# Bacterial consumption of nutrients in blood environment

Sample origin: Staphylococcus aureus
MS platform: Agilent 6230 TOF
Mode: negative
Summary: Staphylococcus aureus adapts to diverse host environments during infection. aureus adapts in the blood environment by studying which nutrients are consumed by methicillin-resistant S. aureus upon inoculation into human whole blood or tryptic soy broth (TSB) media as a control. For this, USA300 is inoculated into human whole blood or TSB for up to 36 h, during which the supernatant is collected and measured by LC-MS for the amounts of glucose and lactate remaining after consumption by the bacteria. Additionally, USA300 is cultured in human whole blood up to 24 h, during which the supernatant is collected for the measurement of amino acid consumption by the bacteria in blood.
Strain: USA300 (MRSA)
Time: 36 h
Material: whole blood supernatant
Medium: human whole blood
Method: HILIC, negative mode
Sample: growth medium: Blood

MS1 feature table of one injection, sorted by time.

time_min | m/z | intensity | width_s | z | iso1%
3.88 | 299.929 | 1.4e4 | 69 | - | -
3.88 | 279.913 | 7.1e3 | 27 | - | -
3.90 | 293.909 | 3.2e4 | 26 | - | -
3.90 | 164.956 | 1.9e4 | 99 | - | -
3.90 | 302.923 | 1.1e4 | 58 | - | -
3.90 | 626.546 | 1.0e4 | 60 | - | -
3.90 | 273.941 | 1.0e4 | 7 | - | -
3.90 | 368.899 | 9.7e3 | 8 | - | -
3.90 | 187.860 | 9.5e3 | 60 | - | -
3.90 | 350.886 | 6.9e3 | 22 | - | -
3.90 | 373.894 | 6.6e3 | 21 | - | -
3.91 | 238.926 | 2.7e4 | 32 | - | -
3.91 | 240.937 | 2.0e4 | 65 | - | -
3.91 | 285.934 | 1.4e4 | 33 | - | -
3.91 | 92.927 | 1.4e4 | 54 | - | -
3.91 | 286.943 | 1.1e4 | 20 | - | -
3.91 | 218.919 | 7.4e3 | 18 | - | -
3.91 | 876.573 | 6.2e3 | 9 | - | -
3.95 | 198.928 | 3.2e4 | 70 | - | -
3.95 | 571.496 | 2.0e4 | 78 | - | -
3.95 | 305.055 | 1.9e4 | 8 | - | -
3.95 | 599.522 | 1.8e4 | 79 | - | -
3.95 | 277.906 | 1.8e4 | 58 | - | -
3.95 | 291.919 | 1.7e4 | 8 | - | -
3.95 | 240.098 | 1.3e4 | 89 | - | -
3.95 | 374.879 | 1.2e4 | 40 | - | -
3.95 | 174.962 | 1.1e4 | 6 | - | -
3.95 | 307.054 | 1.0e4 | 15 | - | -
3.95 | 266.983 | 9.1e3 | 8 | - | -
3.95 | 439.237 | 8.8e3 | 27 | - | -
3.95 | 183.019 | 7.2e3 | 11 | - | -
3.95 | 216.025 | 7.0e3 | 6 | - | -
3.95 | 181.946 | 7.0e3 | 33 | - | -
3.95 | 223.041 | 6.5e3 | 14 | - | -
3.95 | 188.997 | 6.4e3 | 10 | - | -
3.96 | 223.950 | 3.5e4 | 73 | - | -
3.96 | 332.074 | 1.6e4 | 13 | - | -
3.96 | 162.968 | 9.5e3 | 13 | - | -
3.96 | 203.964 | 9.0e3 | 90 | - | -
3.96 | 358.881 | 7.8e3 | 26 | - | -
3.96 | 298.896 | 7.6e3 | 29 | - | -
3.96 | 209.935 | 7.5e3 | 45 | - | -
3.96 | 202.091 | 6.5e3 | 15 | - | -
3.98 | 222.944 | 1.8e4 | 16 | - | -
3.98 | 362.947 | 9.4e3 | 12 | - | -
3.98 | 268.903 | 7.9e3 | 25 | - | -
3.98 | 173.007 | 7.3e3 | 6 | - | -
4.00 | 178.942 | 3.6e4 | 94 | - | -
4.00 | 850.558 | 2.8e4 | 18 | 1 | 54
4.00 | 270.927 | 2.0e4 | 9 | - | -
4.00 | 236.923 | 1.6e4 | 17 | - | -
4.00 | 840.531 | 1.5e4 | 16 | 1 | 61
4.00 | 318.917 | 1.2e4 | 59 | - | -
4.00 | 902.530 | 1.1e4 | 19 | - | -
4.00 | 267.116 | 9.2e3 | 33 | - | -
4.00 | 553.147 | 8.2e3 | 8 | - | -
4.00 | 298.901 | 7.1e3 | 15 | - | -
4.00 | 225.947 | 6.9e3 | 47 | - | -
4.01 | 258.021 | 2.8e4 | 15 | - | -
4.01 | 102.957 | 2.6e4 | 82 | - | -
4.01 | 164.835 | 2.0e4 | 52 | - | -
4.01 | 220.950 | 1.8e4 | 24 | - | -
4.01 | 973.362 | 7.5e3 | 12 | - | -
4.01 | 353.909 | 6.8e3 | 11 | - | -
4.03 | 356.891 | 2.2e4 | 26 | 1 | 22
4.03 | 391.102 | 1.7e4 | 18 | - | -
4.03 | 260.018 | 1.2e4 | 12 | - | -
4.03 | 111.881 | 1.1e4 | 22 | - | -
4.03 | 918.545 | 8.5e3 | 21 | - | -
4.03 | 280.972 | 8.1e3 | 21 | - | -
4.03 | 173.046 | 7.7e3 | 8 | - | -
4.05 | 275.930 | 2.4e4 | 15 | - | -
4.05 | 285.040 | 2.0e4 | 20 | - | -
4.05 | 842.542 | 1.6e4 | 20 | - | -
4.05 | 236.920 | 1.6e4 | 18 | - | -
4.05 | 204.973 | 1.1e4 | 13 | - | -
4.05 | 264.972 | 1.1e4 | 13 | - | -
4.05 | 154.967 | 1.0e4 | 37 | - | -
4.05 | 296.975 | 8.0e3 | 54 | - | -
4.05 | 381.899 | 7.4e3 | 57 | - | -
4.05 | 910.529 | 6.7e3 | 18 | - | -
4.06 | 852.572 | 2.2e4 | 22 | 1 | 54
4.06 | 121.944 | 9.9e3 | 57 | - | -
4.06 | 418.114 | 8.7e3 | 24 | - | -
4.06 | 824.546 | 8.5e3 | 21 | 1 | 58
4.06 | 904.546 | 8.2e3 | 20 | - | -
4.06 | 288.057 | 7.8e3 | 8 | - | -
4.06 | 373.900 | 7.2e3 | 9 | - | -
4.06 | 393.102 | 6.8e3 | 16 | - | -
4.06 | 259.034 | 6.7e3 | 17 | - | -
4.06 | 90.146 | 6.6e3 | 9 | - | -
4.08 | 338.902 | 1.4e4 | 15 | - | -
4.08 | 1022.483 | 1.0e4 | 20 | - | -
4.08 | 266.978 | 1.0e4 | 8 | - | -
4.08 | 409.150 | 8.6e3 | 19 | - | -
4.08 | 218.921 | 7.3e3 | 5 | - | -
4.08 | 416.881 | 7.2e3 | 26 | - | -
4.10 | 222.047 | 2.9e4 | 50 | - | -
4.10 | 199.804 | 2.8e4 | 82 | - | -
4.10 | 368.911 | 1.3e4 | 17 | - | -
4.10 | 1038.003 | 1.0e4 | 70 | - | -
4.10 | 162.962 | 8.9e3 | 33 | - | -
4.10 | 187.010 | 7.1e3 | 21 | - | -
4.10 | 207.009 | 6.8e3 | 12 | - | -
4.11 | 119.946 | 2.7e4 | 57 | - | -
4.11 | 275.936 | 2.7e4 | 18 | - | -
4.11 | 197.956 | 2.4e4 | 18 | - | -
4.11 | 334.917 | 1.3e4 | 9 | - | -
4.11 | 216.022 | 9.2e3 | 14 | - | -
4.11 | 962.525 | 7.9e3 | 22 | 1 | 72
4.11 | 268.908 | 7.5e3 | 37 | - | -
4.11 | 300.918 | 7.0e3 | 20 | - | -
4.11 | 920.559 | 6.8e3 | 21 | 1 | 68
4.11 | 289.136 | 6.8e3 | 11 | - | -
4.11 | 350.900 | 6.8e3 | 12 | - | -
4.11 | 201.801 | 6.5e3 | 81 | - | -
4.13 | 878.533 | 1.9e4 | 16 | 1 | 52
4.13 | 348.167 | 1.5e4 | 28 | - | -
4.13 | 278.113 | 1.3e4 | 43 | - | -
4.13 | 843.547 | 1.2e4 | 21 | 1 | 80
4.13 | 1116.455 | 1.1e4 | 12 | 1 | 56
4.13 | 353.912 | 8.7e3 | 8 | - | -
4.13 | 350.897 | 7.8e3 | 8 | - | -
4.13 | 337.922 | 7.6e3 | 17 | - | -
4.13 | 202.096 | 7.1e3 | 8 | - | -
4.15 | 894.546 | 2.0e4 | 19 | 1 | 54
4.15 | 230.008 | 1.7e4 | 23 | - | -
4.15 | 1094.474 | 1.5e4 | 12 | 1 | 60
4.15 | 186.002 | 1.3e4 | 36 | - | -
4.15 | 323.078 | 1.3e4 | 9 | - | -
4.15 | 344.988 | 9.3e3 | 37 | - | -
4.15 | 218.959 | 9.1e3 | 36 | - | -
4.15 | 936.495 | 7.4e3 | 16 | - | -
4.15 | 946.521 | 6.6e3 | 19 | - | -
4.16 | 816.530 | 3.5e4 | 17 | 1 | 54
4.16 | 270.938 | 1.5e4 | 7 | - | -
4.16 | 884.520 | 1.2e4 | 16 | 1 | 55
4.16 | 1021.602 | 1.2e4 | 10 | - | -
4.16 | 325.111 | 9.1e3 | 7 | - | -
4.16 | 291.990 | 8.8e3 | 31 | - | -
4.16 | 331.960 | 7.5e3 | 40 | - | -
4.16 | 489.129 | 6.8e3 | 29 | - | -
4.18 | 291.931 | 2.1e4 | 8 | - | -
4.18 | 264.972 | 1.2e4 | 20 | - | -
4.18 | 375.187 | 7.9e3 | 8 | - | -
4.18 | 489.125 | 7.4e3 | 71 | - | -
4.20 | 252.033 | 9.2e3 | 4 | - | -
4.20 | 391.180 | 7.9e3 | 18 | - | -
4.20 | 248.042 | 7.7e3 | 19 | - | -
4.20 | 373.902 | 6.5e3 | 5 | - | -
4.20 | 487.140 | 6.5e3 | 29 | - | -
4.21 | 180.964 | 2.4e4 | 19 | - | -
4.21 | 288.032 | 1.4e4 | 10 | - | -
4.21 | 328.185 | 1.3e4 | 10 | - | -
4.21 | 270.054 | 8.7e3 | 46 | - | -
4.21 | 243.035 | 8.3e3 | 11 | - | -
4.21 | 418.119 | 8.1e3 | 11 | - | -
4.21 | 886.528 | 7.3e3 | 31 | - | -
4.21 | 329.083 | 6.9e3 | 8 | - | -
4.21 | 350.156 | 6.9e3 | 16 | - | -
4.21 | 952.507 | 6.2e3 | 24 | - | -
4.23 | 361.006 | 2.4e4 | 7 | - | -
4.23 | 458.992 | 1.2e4 | 11 | - | -
4.23 | 364.162 | 1.2e4 | 19 | - | -
4.23 | 437.007 | 1.1e4 | 12 | - | -
4.23 | 315.056 | 8.6e3 | 12 | - | -
4.23 | 259.126 | 7.8e3 | 45 | - | -
4.23 | 800.543 | 7.8e3 | 22 | - | -
4.23 | 480.974 | 7.7e3 | 12 | - | -
4.23 | 382.997 | 6.3e3 | 8 | - | -
4.23 | 137.003 | 6.3e3 | 8 | - | -
4.25 | 854.584 | 1.1e4 | 14 | - | -
4.25 | 302.067 | 7.9e3 | 21 | - | -
4.25 | 279.075 | 7.7e3 | 6 | - | -
4.25 | 1027.233 | 6.8e3 | 7 | - | -
4.26 | 309.059 | 1.8e4 | 8 | - | -
4.28 | 665.214 | 3.0e4 | 13 | 1 | 29
4.28 | 728.209 | 1.8e4 | 10 | 1 | 27
4.28 | 236.016 | 1.2e4 | 8 | - | -
4.28 | 759.149 | 1.2e4 | 13 | 1 | 35
4.28 | 831.176 | 1.1e4 | 13 | - | -
4.28 | 880.555 | 6.9e3 | 28 | 1 | 63
4.28 | 307.993 | 6.6e3 | 19 | - | -
4.30 | 828.572 | 3.5e4 | 25 | 1 | 44
4.30 | 769.177 | 2.3e4 | 12 | 1 | 34
4.30 | 847.192 | 1.4e4 | 13 | - | -
4.30 | 358.195 | 1.2e4 | 9 | - | -
4.30 | 821.147 | 1.2e4 | 13 | 1 | 33
4.30 | 883.148 | 9.9e3 | 11 | - | -
4.30 | 896.560 | 8.8e3 | 31 | 1 | 55
4.30 | 853.156 | 8.1e3 | 14 | - | -
4.30 | 843.129 | 6.5e3 | 10 | - | -
4.31 | 190.069 | 1.2e4 | 16 | - | -
4.31 | 111.883 | 1.1e4 | 14 | - | -
4.31 | 837.163 | 9.8e3 | 13 | - | -
4.33 | 761.147 | 8.9e3 | 14 | - | -
4.33 | 409.145 | 7.8e3 | 10 | - | -
4.33 | 318.039 | 6.7e3 | 8 | - | -
4.33 | 905.139 | 6.7e3 | 12 | - | -
4.35 | 220.953 | 1.8e4 | 33 | - | -
